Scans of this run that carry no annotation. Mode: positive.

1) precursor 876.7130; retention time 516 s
184.0734 8
690.6323 5
691.6484 33
735.6235 4
818.6620 100
870.7003 4

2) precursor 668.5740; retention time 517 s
369.2991 11
381.3050 2
383.3102 3
395.3164 35
396.0688 2
397.3277 18
409.3353 3
423.3440 12
549.4849 48
563.5032 7
577.5146 2
633.5623 3
651.5773 2
668.5779 100

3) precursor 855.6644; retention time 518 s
184.0717 9
683.5891 4
713.6282 3
714.6422 50
807.5850 6
844.6699 61
845.6761 2
855.6678 100

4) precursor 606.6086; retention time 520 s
266.2838 18
279.1111 1
284.2950 3
340.3516 5
340.3695 1
588.6074 22
606.6163 100

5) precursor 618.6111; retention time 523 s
252.2675 4
264.2675 34
282.2797 6
354.3719 1
588.6042 2
600.6060 12
618.6174 100

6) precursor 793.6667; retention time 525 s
184.0755 7
264.2712 4
494.3885 5
606.5532 6
607.5619 8
608.5289 4
613.6160 8
631.6211 4
652.5356 8
735.5584 15
735.5874 8
750.5959 3
776.6544 4
793.6768 100

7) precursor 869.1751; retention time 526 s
184.0731 61
663.6185 14
663.6449 8
685.5923 29
685.6199 14
710.6003 9
807.6056 8
808.6016 12
809.5997 38
844.6818 87
845.6812 61
866.6616 100
867.6600 86
869.1755 54

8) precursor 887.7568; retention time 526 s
184.0735 6
572.4713 6
598.4719 4
600.4953 5
688.6229 6
702.6496 9
786.6077 5
786.6367 4
829.6830 4
829.7198 24
851.6863 5
852.7167 52
866.6934 4
887.7543 100

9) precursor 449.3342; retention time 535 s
59.0633 47
308.2048 1
321.2102 7
322.2102 5
368.3316 2
449.3352 100

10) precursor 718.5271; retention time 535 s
184.0729 14
282.2791 80
339.2896 75
577.5117 43
577.5480 12
603.5341 100
683.5725 3
700.5370 6
701.5065 7
701.5873 7

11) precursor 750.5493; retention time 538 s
59.0630 11
60.0626 1
88.1127 2
184.0809 1
292.3018 1
390.2791 3
587.5252 3
609.5126 1
707.4791 1
707.5020 4
707.5302 1
709.3870 15
733.5710 1
750.5427 100

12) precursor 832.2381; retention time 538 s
221.0828 5
281.0502 10
341.0183 3
355.0691 28
415.0331 3
429.0880 5
503.1027 6
577.1236 2
689.6402 7
690.6442 71
691.6475 35
832.2360 100

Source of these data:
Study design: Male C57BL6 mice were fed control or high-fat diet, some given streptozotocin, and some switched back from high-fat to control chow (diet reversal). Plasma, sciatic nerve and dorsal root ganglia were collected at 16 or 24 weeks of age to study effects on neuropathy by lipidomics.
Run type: pooled QC
Data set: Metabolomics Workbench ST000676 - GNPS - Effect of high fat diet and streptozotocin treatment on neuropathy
